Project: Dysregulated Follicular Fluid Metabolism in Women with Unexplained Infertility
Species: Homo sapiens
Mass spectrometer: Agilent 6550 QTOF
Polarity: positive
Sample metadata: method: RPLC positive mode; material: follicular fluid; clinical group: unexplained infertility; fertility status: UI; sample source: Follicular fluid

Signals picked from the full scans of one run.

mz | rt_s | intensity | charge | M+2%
858.4934 | 995 | 1.5e3 | - | -
195.0977 | 995 | 1.5e3 | - | -
856.4797 | 995 | 1.5e3 | - | -
441.2905 | 995 | 1.4e3 | - | -
777.4897 | 995 | 1.4e3 | - | -
620.3558 | 995 | 1.4e3 | - | -
585.2618 | 999 | 2.1e4 | 1 | 9
158.1509 | 999 | 2.0e4 | 1 | -
299.1344 | 999 | 1.9e4 | 1 | 8
383.3936 | 999 | 9.5e3 | 1 | -
356.2372 | 999 | 8.7e3 | 1 | -
251.1233 | 999 | 7.2e3 | - | -
310.3056 | 999 | 5.2e3 | - | -
149.0204 | 999 | 3.9e3 | - | -
358.3257 | 999 | 3.6e3 | - | -
384.3406 | 999 | 3.5e3 | - | -
426.3128 | 999 | 3.2e3 | 2 | -
406.2368 | 999 | 2.9e3 | - | -
279.1545 | 999 | 2.9e3 | - | -
583.3686 | 999 | 2.8e3 | - | -
327.2951 | 999 | 2.8e3 | - | -
448.2981 | 999 | 2.7e3 | - | -
321.3100 | 999 | 2.6e3 | - | -
237.1071 | 999 | 2.5e3 | - | -
324.2104 | 999 | 2.4e3 | - | -
237.1444 | 999 | 2.3e3 | - | -
283.1705 | 999 | 2.2e3 | - | -
296.1807 | 999 | 2.2e3 | - | -
284.2891 | 999 | 2.2e3 | - | -
193.1189 | 999 | 2.1e3 | - | -
233.1127 | 999 | 2.0e3 | - | -
336.3203 | 999 | 2.0e3 | - | -
646.3499 | 999 | 1.9e3 | - | -
344.2004 | 999 | 1.9e3 | - | -
115.0518 | 999 | 1.8e3 | - | -
860.5112 | 999 | 1.7e3 | - | -
384.7665 | 999 | 1.6e3 | - | -
850.4677 | 999 | 1.6e3 | - | -
366.3669 | 999 | 1.5e3 | - | -
424.3549 | 999 | 1.4e3 | - | -
229.1397 | 999 | 1.4e3 | - | -
312.3205 | 999 | 1.3e3 | - | -
475.2902 | 1003 | 2.3e4 | 1 | -
801.6720 | 1003 | 1.5e4 | 1 | 15
311.1801 | 1003 | 1.0e4 | 1 | -
584.2537 | 1003 | 8.4e3 | - | -
878.6874 | 1003 | 8.2e3 | 1 | -
850.6561 | 1003 | 7.5e3 | 1 | -
827.6859 | 1003 | 6.6e3 | - | -
820.6049 | 1003 | 4.5e3 | 1 | -
627.5253 | 1003 | 4.2e3 | - | -
209.1137 | 1003 | 3.8e3 | - | -
604.2501 | 1003 | 3.8e3 | 2 | -
362.2269 | 1003 | 3.2e3 | - | -
408.3615 | 1003 | 3.2e3 | - | -
364.3365 | 1003 | 3.2e3 | - | -
909.5331 | 1003 | 2.7e3 | - | -
790.5623 | 1003 | 2.6e3 | - | -
135.0777 | 1003 | 2.3e3 | - | -
842.6498 | 1003 | 2.3e3 | - | -
255.1179 | 1003 | 2.2e3 | - | -
910.5140 | 1003 | 2.2e3 | - | -
578.3660 | 1003 | 2.1e3 | - | -
538.3335 | 1003 | 2.1e3 | - | -
293.1700 | 1003 | 2.1e3 | - | -
167.0679 | 1003 | 1.9e3 | - | -
392.3665 | 1003 | 1.9e3 | - | -
179.1030 | 1003 | 1.4e3 | - | -
794.5946 | 1006 | 2.5e4 | 1 | -
768.5788 | 1006 | 2.3e4 | 1 | -
756.5433 | 1006 | 2.0e4 | 1 | -
799.6574 | 1006 | 2.0e4 | 1 | -
757.6113 | 1006 | 1.8e4 | - | -
766.5641 | 1006 | 1.4e4 | 1 | -
729.5801 | 1006 | 1.3e4 | 1 | -
742.5640 | 1006 | 1.3e4 | 1 | -
732.5438 | 1006 | 1.2e4 | 1 | -
796.6044 | 1006 | 1.2e4 | 1 | -
744.5763 | 1006 | 1.2e4 | 1 | -
838.6183 | 1006 | 1.0e4 | - | -
770.5915 | 1006 | 9.9e3 | - | -
772.5810 | 1006 | 9.4e3 | 1 | 49
809.6347 | 1006 | 8.5e3 | - | -
746.5924 | 1006 | 7.8e3 | 1 | -
792.5780 | 1006 | 7.5e3 | 1 | -
773.6393 | 1006 | 6.6e3 | 1 | -
689.5488 | 1006 | 5.7e3 | 1 | -
771.6077 | 1006 | 4.7e3 | - | -
781.6061 | 1006 | 3.6e3 | - | -
938.5328 | 1006 | 3.1e3 | - | -
720.5772 | 1006 | 3.1e3 | - | -
829.6781 | 1006 | 3.0e3 | - | -
940.5335 | 1006 | 2.9e3 | - | -
706.5283 | 1006 | 2.8e3 | - | -
718.5686 | 1006 | 2.8e3 | 1 | -
717.5785 | 1006 | 2.5e3 | - | -
235.1653 | 1006 | 2.4e3 | - | -
754.5273 | 1006 | 2.1e3 | - | -
184.0700 | 1010 | 1.4e4 | - | -
675.5334 | 1010 | 1.3e4 | 1 | -
964.4564 | 1010 | 1.1e4 | 1 | 107
725.5457 | 1010 | 8.5e3 | 1 | 22
592.4609 | 1010 | 7.5e3 | 1 | -
990.4630 | 1010 | 7.4e3 | 1 | -
992.4764 | 1010 | 7.1e3 | 1 | 73
968.4637 | 1010 | 6.5e3 | 1 | -
988.4557 | 1010 | 4.7e3 | 1 | -
911.4573 | 1010 | 3.2e3 | - | -
909.4534 | 1010 | 2.9e3 | - | -
828.4288 | 1010 | 2.9e3 | - | -
536.3471 | 1010 | 2.9e3 | - | -
885.4283 | 1010 | 2.4e3 | - | -
883.4236 | 1010 | 2.4e3 | - | -
398.7568 | 1010 | 2.3e3 | - | -
112.9976 | 1010 | 2.0e3 | - | -
830.4282 | 1010 | 1.9e3 | - | -
548.3612 | 1014 | 2.0e4 | 1 | -
578.4094 | 1014 | 1.2e4 | 1 | -
572.3612 | 1014 | 6.3e3 | 1 | -
552.3926 | 1014 | 6.0e3 | - | -
564.4303 | 1014 | 5.9e3 | - | -
504.3368 | 1014 | 3.5e3 | - | -
593.2562 | 1014 | 3.5e3 | - | -
538.3785 | 1014 | 3.3e3 | - | -
502.3211 | 1014 | 3.1e3 | - | -
589.2256 | 1014 | 2.0e3 | - | -
371.2568 | 1014 | 1.4e3 | - | -
542.3149 | 1018 | 2.4e4 | 1 | -
702.2295 | 1018 | 2.1e4 | 1 | 86
510.3482 | 1018 | 2.1e4 | 1 | -
570.3459 | 1018 | 1.7e4 | 1 | -
585.2200 | 1018 | 1.6e4 | 1 | 38
468.3015 | 1018 | 1.4e4 | 1 | -
289.1343 | 1018 | 1.4e4 | 2 | -
508.3679 | 1018 | 1.4e4 | 1 | -
478.3216 | 1018 | 1.4e4 | 1 | -
482.3521 | 1018 | 1.4e4 | 1 | -
482.3170 | 1018 | 1.3e4 | 1 | -
480.3376 | 1018 | 1.2e4 | 1 | -
570.2548 | 1018 | 9.1e3 | 1 | 35
591.2737 | 1018 | 7.6e3 | 1 | -
267.6430 | 1018 | 7.6e3 | - | -
730.2540 | 1018 | 6.5e3 | - | -
576.2705 | 1018 | 6.2e3 | - | -
282.1265 | 1018 | 6.1e3 | 2 | -
566.3137 | 1018 | 6.1e3 | 1 | -
580.2826 | 1018 | 5.8e3 | - | -
706.2251 | 1018 | 5.6e3 | - | -
732.2559 | 1018 | 5.4e3 | - | -
728.2363 | 1018 | 5.2e3 | - | -
613.2495 | 1018 | 4.7e3 | 1 | 38
726.2291 | 1018 | 4.7e3 | - | -
534.2883 | 1018 | 4.6e3 | - | -
609.2197 | 1018 | 3.9e3 | - | -
611.2337 | 1018 | 3.8e3 | - | -
279.6426 | 1018 | 3.6e3 | - | -
598.2844 | 1018 | 3.6e3 | - | -
268.1484 | 1018 | 3.5e3 | - | -
508.3323 | 1018 | 3.2e3 | - | -
594.2562 | 1018 | 3.1e3 | - | -
628.2138 | 1018 | 3.0e3 | - | -
475.2054 | 1018 | 2.8e3 | - | -
604.2919 | 1018 | 2.5e3 | - | -
459.2410 | 1018 | 2.5e3 | - | -
634.2279 | 1018 | 2.5e3 | - | -
280.6509 | 1018 | 2.5e3 | - | -
690.2122 | 1018 | 2.5e3 | - | -
575.2452 | 1018 | 2.2e3 | - | -
638.2641 | 1018 | 2.1e3 | - | -
600.2778 | 1018 | 2.1e3 | - | -
516.3016 | 1018 | 1.9e3 | - | -
633.2201 | 1018 | 1.5e3 | - | -
315.1731 | 1018 | 1.4e3 | - | -
184.0246 | 1021 | 6.5e3 | - | -
326.1333 | 1021 | 4.7e3 | 1 | -
296.1396 | 1021 | 3.9e3 | - | -
328.1491 | 1021 | 3.8e3 | 1 | -
776.0743 | 1021 | 2.5e3 | - | -
297.1306 | 1021 | 2.5e3 | - | -
127.0972 | 1021 | 2.2e3 | - | -
334.1502 | 1021 | 2.1e3 | - | -
774.0763 | 1021 | 2.1e3 | - | -
341.1569 | 1021 | 1.5e3 | - | -
356.1439 | 1021 | 1.5e3 | - | -
296.0870 | 1021 | 1.3e3 | - | -
778.0736 | 1021 | 1.1e3 | - | -
297.1071 | 1026 | 3.2e3 | - | -
333.0991 | 1026 | 1.3e3 | - | -
306.7597 | 1026 | 1.2e3 | - | -
333.1429 | 1026 | 1.2e3 | - | -
102.0897 | 1026 | 1.1e3 | - | -
188.0648 | 1026 | 1.1e3 | - | -
129.0962 | 1026 | 1.0e3 | - | -
201.0982 | 1026 | 9.0e2 | - | -
175.1140 | 1026 | 8.9e2 | - | -
152.0536 | 1030 | 6.5e3 | - | -
144.0991 | 1030 | 6.4e3 | 1 | -
194.1143 | 1030 | 5.5e3 | - | -
164.9269 | 1030 | 3.3e3 | - | -
308.7571 | 1030 | 1.7e3 | - | -
146.9919 | 1030 | 1.6e3 | - | -
190.9296 | 1030 | 1.5e3 | - | -
250.7989 | 1030 | 1.5e3 | - | -
190.8442 | 1030 | 1.2e3 | - | -
310.7559 | 1030 | 1.1e3 | - | -
208.1297 | 1030 | 1.1e3 | - | -
153.0605 | 1030 | 1.1e3 | - | -
368.7123 | 1030 | 1.1e3 | - | -
356.1800 | 1030 | 1.1e3 | - | -
366.7151 | 1030 | 1.1e3 | - | -
154.0833 | 1030 | 1.0e3 | - | -
424.6724 | 1030 | 7.9e2 | - | -
133.0989 | 1030 | 6.2e2 | - | -
165.0874 | 1033 | 1.4e3 | - | -
132.0994 | 1033 | 1.1e3 | - | -
130.0840 | 1033 | 1.0e3 | - | -
167.0099 | 1033 | 8.8e2 | - | -
197.0746 | 1033 | 8.2e2 | - | -
147.1082 | 1033 | 6.9e2 | - | -
252.8974 | 1033 | 6.9e2 | - | -
172.1656 | 1033 | 6.3e2 | - | -
107.0829 | 1033 | 6.2e2 | - | -
113.1052 | 1037 | 2.6e3 | - | -
131.9270 | 1037 | 2.0e3 | - | -
144.9942 | 1037 | 1.4e3 | - | -
173.0748 | 1037 | 9.8e2 | - | -
178.1195 | 1037 | 8.3e2 | - | -
185.0234 | 1037 | 6.5e2 | - | -
235.0000 | 1037 | 5.5e2 | - | -
199.0835 | 1041 | 8.2e2 | - | -
259.0794 | 1041 | 6.5e2 | - | -
140.9886 | 1041 | 6.3e2 | - | -
194.0073 | 1041 | 6.3e2 | - | -
175.0148 | 1043 | 6.6e3 | - | -
177.0472 | 1043 | 2.7e3 | - | -
219.0930 | 1043 | 2.3e3 | - | -
182.9827 | 1043 | 1.5e3 | - | -
204.0585 | 1043 | 1.5e3 | - | -
200.0874 | 1043 | 8.3e2 | - | -
194.0765 | 1043 | 8.0e2 | - | -
123.0167 | 1043 | 7.7e2 | - | -
238.9900 | 1043 | 7.6e2 | - | -
186.0187 | 1043 | 6.6e2 | - | -
166.0830 | 1043 | 6.3e2 | - | -
326.9583 | 1043 | 5.3e2 | - | -
252.9706 | 1043 | 5.0e2 | - | -
119.0259 | 1047 | 2.4e4 | 1 | 56
162.0476 | 1047 | 1.3e4 | - | -
160.0520 | 1047 | 1.2e4 | - | -
180.0627 | 1047 | 7.9e3 | - | -
209.0730 | 1047 | 5.9e3 | - | -
197.0280 | 1047 | 4.2e3 | - | -
117.0469 | 1047 | 3.1e3 | - | -
195.0326 | 1047 | 3.0e3 | - | -
221.0732 | 1047 | 2.5e3 | - | -
207.0772 | 1047 | 2.4e3 | - | -
221.1092 | 1047 | 2.4e3 | - | -
238.0285 | 1047 | 2.3e3 | - | -
175.0877 | 1047 | 1.9e3 | - | -
219.1122 | 1047 | 1.8e3 | - | -
250.9781 | 1047 | 1.7e3 | - | -
207.0578 | 1047 | 1.6e3 | - | -
114.9818 | 1047 | 1.5e3 | - | -
161.0695 | 1047 | 1.5e3 | - | -
149.0345 | 1047 | 1.2e3 | - | -
102.0110 | 1047 | 1.2e3 | - | -
182.0584 | 1047 | 1.2e3 | - | -
159.0573 | 1047 | 1.1e3 | - | -
192.9349 | 1047 | 1.1e3 | - | -
193.0446 | 1047 | 9.7e2 | - | -
203.0615 | 1047 | 9.3e2 | - | -
149.9393 | 1047 | 9.1e2 | - | -
138.9883 | 1047 | 9.1e2 | - | -
167.0645 | 1047 | 8.7e2 | - | -
223.0889 | 1047 | 7.4e2 | - | -
271.0738 | 1047 | 7.3e2 | - | -
235.0687 | 1047 | 7.3e2 | - | -
114.9643 | 1047 | 7.1e2 | - | -
170.9912 | 1047 | 6.5e2 | - | -
418.9012 | 1047 | 6.3e2 | - | -
326.9114 | 1047 | 6.1e2 | - | -
420.8570 | 1047 | 5.4e2 | - | -
268.9439 | 1047 | 4.9e2 | - | -
166.0474 | 1047 | 4.6e2 | - | -
257.0393 | 1051 | 1.7e4 | - | -
163.0330 | 1051 | 1.2e4 | 1 | -
181.0588 | 1051 | 8.6e3 | - | -
161.0365 | 1051 | 5.0e3 | - | -
189.0308 | 1051 | 3.2e3 | - | -
211.0174 | 1051 | 2.9e3 | - | -
198.0016 | 1051 | 2.8e3 | - | -
147.0203 | 1051 | 2.7e3 | - | -
239.0473 | 1051 | 2.7e3 | - | -
213.0137 | 1051 | 2.4e3 | - | -
175.0499 | 1051 | 2.0e3 | - | -
133.0411 | 1051 | 2.0e3 | - | -
200.9978 | 1051 | 2.0e3 | - | -
127.9767 | 1051 | 1.6e3 | - | -
137.0354 | 1051 | 1.5e3 | - | -
241.0439 | 1051 | 1.4e3 | - | -
148.0375 | 1051 | 1.4e3 | - | -
216.9656 | 1051 | 1.3e3 | - | -
198.0232 | 1051 | 1.2e3 | - | -
136.9916 | 1051 | 1.0e3 | - | -
227.0127 | 1051 | 1.0e3 | - | -
203.0444 | 1051 | 9.5e2 | - | -
183.0500 | 1051 | 9.0e2 | - | -
222.1088 | 1051 | 8.5e2 | - | -
190.0662 | 1051 | 7.2e2 | - | -
113.0215 | 1051 | 6.6e2 | - | -
317.2382 | 1051 | 6.5e2 | - | -
285.0536 | 1051 | 5.9e2 | - | -
383.3248 | 1051 | 5.8e2 | - | -
222.9821 | 1051 | 5.6e2 | - | -
274.0079 | 1051 | 4.8e2 | - | -
428.8351 | 1051 | 4.5e2 | - | -
198.9977 | 1053 | 2.7e4 | - | -
197.0020 | 1053 | 1.8e4 | - | -
199.9970 | 1053 | 6.1e3 | - | -
255.0433 | 1053 | 5.9e3 | - | -
193.0780 | 1053 | 3.9e3 | - | -
191.0822 | 1053 | 2.9e3 | - | -
239.0270 | 1053 | 2.8e3 | - | -
161.0509 | 1053 | 2.7e3 | - | -
143.0367 | 1053 | 1.3e3 | - | -
179.9870 | 1053 | 1.2e3 | - | -
278.9656 | 1053 | 1.1e3 | - | -
181.9839 | 1053 | 1.1e3 | - | -
169.0484 | 1053 | 1.0e3 | - | -
125.0674 | 1053 | 1.0e3 | - | -
258.9251 | 1053 | 9.8e2 | - | -
181.0075 | 1053 | 8.7e2 | - | -
284.9273 | 1053 | 8.6e2 | - | -
220.0903 | 1053 | 8.3e2 | - | -
280.9068 | 1053 | 8.3e2 | - | -
269.0589 | 1053 | 7.9e2 | - | -
319.0123 | 1053 | 6.9e2 | - | -
158.0132 | 1053 | 6.5e2 | - | -
275.9767 | 1053 | 6.2e2 | - | -
378.8873 | 1053 | 5.8e2 | - | -
205.0392 | 1053 | 5.8e2 | - | -
219.0192 | 1053 | 5.3e2 | - | -
157.9722 | 1053 | 5.2e2 | - | -
185.9935 | 1053 | 5.1e2 | - | -
180.9855 | 1053 | 5.0e2 | - | -
215.9656 | 1053 | 4.9e2 | - | -
178.9530 | 1053 | 4.9e2 | - | -
155.0803 | 1053 | 3.8e2 | - | -
478.8277 | 1053 | 3.5e2 | - | -
240.0243 | 1054 | 3.1e3 | - | -
237.0327 | 1054 | 2.0e3 | - | -
273.0092 | 1054 | 1.7e3 | - | -
229.0079 | 1054 | 1.5e3 | - | -
139.0341 | 1054 | 1.2e3 | - | -
360.9287 | 1054 | 1.2e3 | - | -
256.0425 | 1054 | 1.1e3 | - | -
328.9539 | 1054 | 1.1e3 | - | -
271.0547 | 1054 | 1.1e3 | - | -
191.9654 | 1054 | 1.1e3 | - | -
275.0053 | 1054 | 9.7e2 | - | -
120.0296 | 1054 | 9.7e2 | - | -
101.0176 | 1054 | 9.6e2 | - | -
210.0753 | 1054 | 9.6e2 | - | -
214.0125 | 1054 | 9.5e2 | - | -
248.9805 | 1054 | 8.5e2 | - | -
320.8944 | 1054 | 8.0e2 | - | -
215.0138 | 1054 | 7.5e2 | - | -
129.0997 | 1054 | 7.2e2 | - | -
103.0338 | 1054 | 6.1e2 | - | -
196.0298 | 1054 | 5.8e2 | - | -
142.9593 | 1054 | 5.7e2 | - | -
234.0732 | 1054 | 4.8e2 | - | -
104.0072 | 1054 | 4.5e2 | - | -
258.0381 | 1057 | 3.6e3 | - | -
276.9743 | 1057 | 3.3e3 | - | -
214.9677 | 1057 | 2.7e3 | - | -
259.0523 | 1057 | 2.3e3 | - | -
376.8935 | 1057 | 2.2e3 | - | -
217.0110 | 1057 | 1.8e3 | - | -
287.0490 | 1057 | 1.7e3 | - | -
144.9795 | 1057 | 1.4e3 | - | -
316.9663 | 1057 | 1.4e3 | - | -
144.9906 | 1057 | 1.3e3 | - | -
206.9835 | 1057 | 1.3e3 | - | -
300.9600 | 1057 | 1.0e3 | - | -
133.9252 | 1057 | 8.6e2 | - | -
270.9131 | 1057 | 8.3e2 | - | -
277.9721 | 1057 | 8.0e2 | - | -
145.0328 | 1057 | 7.4e2 | - | -
392.9469 | 1057 | 6.4e2 | - | -
334.0182 | 1057 | 4.7e2 | - | -
317.0074 | 1060 | 1.4e3 | - | -
156.9746 | 1060 | 1.2e3 | - | -
170.0460 | 1060 | 9.6e2 | - | -
153.0651 | 1060 | 9.5e2 | - | -
158.0718 | 1060 | 9.5e2 | - | -
165.0510 | 1060 | 7.9e2 | - | -
208.9806 | 1060 | 6.7e2 | - | -
128.9593 | 1060 | 6.6e2 | - | -
116.0082 | 1060 | 6.5e2 | - | -
